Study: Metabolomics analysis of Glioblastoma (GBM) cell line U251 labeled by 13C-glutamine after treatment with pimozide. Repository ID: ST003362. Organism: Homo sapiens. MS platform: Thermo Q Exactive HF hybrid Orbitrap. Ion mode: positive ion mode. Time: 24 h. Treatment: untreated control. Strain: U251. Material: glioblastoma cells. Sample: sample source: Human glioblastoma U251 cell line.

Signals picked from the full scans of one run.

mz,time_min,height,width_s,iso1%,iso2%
98.984,6.65,4.2e5,4,-,-
282.279,6.65,3.3e5,3,20,-
180.086,6.65,3.1e5,1,-,-
208.081,6.65,3.1e5,1,-,-
204.063,6.65,3.1e5,1,18,-
184.073,6.65,3.0e5,2,-,-
134.044,6.65,2.9e5,1,-,-
158.044,6.65,2.5e5,1,-,-
130.050,6.65,2.1e5,3,-,-
172.037,6.65,2.0e5,4,-,-
109.065,6.65,1.6e5,10,-,-
139.075,6.65,1.5e5,10,-,-
113.059,6.65,1.5e5,3,-,-
97.065,6.66,4.5e5,3,-,-
219.026,6.66,3.8e5,1,-,-
220.037,6.66,3.6e5,1,-,-
128.070,6.66,3.2e5,2,-,-
198.037,6.66,2.9e5,1,-,-
262.128,6.66,2.8e5,2,-,-
278.159,6.66,2.7e5,2,-,-
336.200,6.66,2.7e5,2,14,-
111.080,6.66,2.5e5,10,-,-
135.066,6.66,2.5e5,2,-,-
352.195,6.66,2.4e5,1,-,-
99.044,6.66,2.3e5,3,-,-
115.075,6.66,2.2e5,3,-,-
460.192,6.66,2.2e5,2,30,-
340.195,6.66,1.8e5,2,31,-
290.159,6.66,1.7e5,2,-,-
155.106,6.66,1.5e5,3,-,-
280.263,6.66,2.3e5,3,-,-
204.123,6.66,2.3e5,10,-,-
183.101,6.66,2.2e5,10,11,-
188.128,6.66,1.6e5,10,-,-
188.103,6.66,1.1e6,2,8,5
192.116,6.66,8.2e5,2,-,-
123.080,6.66,6.2e5,10,-,-
176.093,6.66,6.0e5,2,-,-
104.107,6.66,5.8e5,12,4,-
185.014,6.66,5.0e5,2,-,-
169.085,6.66,3.7e5,10,-,-
144.102,6.66,3.1e5,4,-,-
172.133,6.66,2.1e5,6,-,-
88.058,6.66,1.7e5,3,-,-
164.048,6.66,1.7e5,1,-,-
95.085,6.66,1.7e5,8,-,-
262.164,6.66,1.7e5,3,-,-
170.117,6.66,1.6e5,2,-,-
141.091,6.66,1.6e5,10,-,-
153.091,6.66,1.5e5,10,-,-
292.174,6.66,1.5e5,2,-,-
146.027,6.66,1.5e5,2,-,-
194.117,6.66,7.6e5,12,-,-
121.087,6.66,5.7e5,2,-,-
459.186,6.66,3.8e5,2,-,-
156.138,6.66,3.4e5,11,-,-
296.257,6.66,2.0e5,3,-,-
222.112,6.66,2.0e5,11,-,-
380.226,6.66,1.6e5,2,-,-
187.011,6.66,1.5e5,2,-,-
394.216,6.66,1.5e5,1,-,-
246.090,6.66,1.5e5,2,-,-
102.127,6.67,5.4e5,12,-,-
129.066,6.67,4.3e5,2,-,-
152.070,6.67,3.3e5,8,-,-
131.081,6.67,3.0e5,3,-,-
138.091,6.67,5.8e5,12,-,-
114.091,6.67,3.5e5,11,-,-
224.128,6.67,4.2e5,11,14,-
161.596,6.67,4.1e5,9,-,-
69.045,6.67,3.0e5,11,-,-
74.096,6.67,2.3e5,12,-,-
125.071,6.67,1.7e5,10,-,-
307.082,6.67,1.6e5,9,-,-
303.140,6.68,1.6e5,3,-,-
155.974,6.68,3.0e5,10,-,-
161.099,6.68,2.5e5,9,-,-
419.165,6.68,2.4e5,3,-,-
271.075,6.68,1.9e5,3,-,-
345.129,6.68,6.3e5,3,17,9
136.062,6.68,4.0e5,3,-,-
176.992,6.68,2.6e5,4,-,-
435.161,6.68,1.9e5,3,-,-
165.991,6.68,1.6e5,3,-,-
268.103,6.69,1.1e6,2,11,-
112.050,6.69,1.1e6,3,5,-
361.125,6.69,5.3e5,3,17,-
357.129,6.69,3.1e5,3,21,-
373.125,6.69,2.7e5,3,17,-
283.094,6.69,2.5e5,9,-,-
375.141,6.69,2.0e5,3,-,-
401.154,6.69,2.4e5,5,20,-
122.081,6.69,5.7e5,3,-,-
301.104,6.69,3.7e5,5,16,-
343.114,6.69,2.3e5,10,-,-
313.105,6.69,1.9e5,3,-,-
287.088,6.70,8.4e5,9,13,7
299.088,6.70,4.5e5,9,16,-
282.048,6.70,3.8e5,3,-,-
225.052,6.70,1.8e5,9,-,-
